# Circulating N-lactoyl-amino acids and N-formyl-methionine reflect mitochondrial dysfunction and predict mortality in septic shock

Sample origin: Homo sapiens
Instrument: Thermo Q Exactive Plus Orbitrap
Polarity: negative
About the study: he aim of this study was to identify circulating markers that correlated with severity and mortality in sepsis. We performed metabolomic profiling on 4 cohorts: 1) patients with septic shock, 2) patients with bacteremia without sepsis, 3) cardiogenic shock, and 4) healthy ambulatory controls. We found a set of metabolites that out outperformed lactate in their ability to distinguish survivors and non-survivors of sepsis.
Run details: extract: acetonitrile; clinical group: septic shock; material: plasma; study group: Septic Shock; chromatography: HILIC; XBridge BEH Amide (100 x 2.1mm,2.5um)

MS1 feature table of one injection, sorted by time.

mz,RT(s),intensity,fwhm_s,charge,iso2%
167.066,160,7.5e4,23,-,-
515.288,160,6.6e4,11,-,-
167.108,160,6.4e4,21,-,-
297.171,160,5.9e4,18,-,-
762.304,161,5.3e5,31,1,-
75.009,161,4.6e5,4,-,-
210.044,161,4.5e5,24,-,-
209.068,161,4.1e5,20,1,-
92.291,161,2.2e5,21,-,-
737.303,161,1.9e5,10,1,-
90.023,161,1.5e5,5,-,-
87.013,161,1.1e5,18,-,-
818.470,161,9.4e4,30,-,-
219.037,161,7.6e4,10,-,-
71.050,161,7.3e4,19,-,-
90.010,161,6.3e4,49,-,-
840.576,161,5.2e4,10,-,-
155.108,161,5.0e4,11,-,-
222.041,161,4.2e4,7,-,-
92.542,161,4.0e4,12,-,-
82.149,163,4.9e5,13,-,-
264.070,163,4.8e5,17,1,-
368.920,163,3.2e5,16,1,-
86.982,163,2.8e5,6,-,-
308.060,163,2.4e5,13,-,-
369.187,163,2.3e5,36,-,-
213.017,163,1.8e5,11,-,-
96.970,163,1.7e5,7,-,-
227.087,163,1.5e5,15,-,-
482.163,163,1.4e5,10,-,-
142.051,163,1.3e5,12,-,-
82.148,163,1.2e5,29,-,-
369.399,163,1.1e5,12,-,-
166.027,163,1.1e5,20,-,-
579.231,163,8.5e4,12,-,-
117.014,163,7.0e4,16,-,-
144.111,163,6.9e4,22,-,-
265.057,163,6.0e4,12,-,-
369.235,163,5.6e4,16,-,-
193.116,163,5.4e4,8,-,-
454.172,163,5.2e4,8,-,-
90.048,163,5.1e4,6,-,-
479.153,164,3.8e5,10,1,-
469.081,164,2.9e5,30,-,-
140.047,164,1.2e5,10,-,-
90.022,164,1.2e5,6,-,-
177.041,164,1.1e5,18,-,-
172.022,164,1.0e5,15,-,-
427.114,164,1.0e5,12,-,-
125.024,164,7.9e4,31,-,-
87.019,164,6.6e4,35,-,-
98.967,164,5.9e4,8,-,-
203.027,164,5.5e4,7,-,-
135.045,164,5.3e4,11,-,-
183.061,164,5.0e4,15,-,-
161.046,165,7.9e5,8,1,-
531.208,165,4.3e5,8,-,-
200.017,165,2.5e5,10,-,-
778.277,165,1.3e5,22,-,-
205.036,165,1.3e5,10,-,-
258.992,165,9.3e4,16,-,-
495.204,165,4.5e4,10,-,-
537.198,166,7.7e5,26,-,-
197.022,166,5.7e5,8,-,-
197.007,166,3.2e5,10,-,-
169.012,166,2.0e5,17,-,-
199.019,166,1.9e5,7,-,-
627.241,166,1.5e5,12,-,-
127.001,166,1.2e5,16,-,-
122.037,166,1.0e5,22,-,-
521.203,166,9.4e4,25,-,-
329.088,166,8.6e4,6,-,-
473.166,166,8.2e4,7,-,-
293.055,166,7.5e4,7,-,-
539.204,166,5.0e4,17,-,-
257.078,168,2.5e5,10,-,-
204.051,168,1.9e5,11,-,-
252.072,168,1.6e5,11,-,-
224.041,168,8.4e4,6,-,-
125.036,168,6.4e4,12,-,-
154.062,168,4.5e4,13,-,-
233.105,168,4.5e4,5,-,-
133.051,169,1.4e5,13,-,-
639.314,169,1.4e5,20,1,-
152.083,169,6.7e4,6,-,-
279.109,169,3.5e4,7,-,-
340.104,170,8.4e5,8,-,-
144.045,170,6.4e5,6,-,-
249.062,170,4.2e5,10,-,-
538.201,170,2.1e5,26,-,-
112.986,170,2.0e5,29,-,-
559.180,170,1.7e5,23,-,-
207.051,170,1.3e5,8,-,-
566.210,170,9.7e4,13,-,-
234.081,170,8.2e4,10,-,-
322.093,170,7.9e4,30,-,-
117.051,170,7.3e4,10,-,-
449.082,170,5.7e4,8,-,-
119.068,170,3.9e4,8,-,-
570.196,171,7.0e5,20,-,-
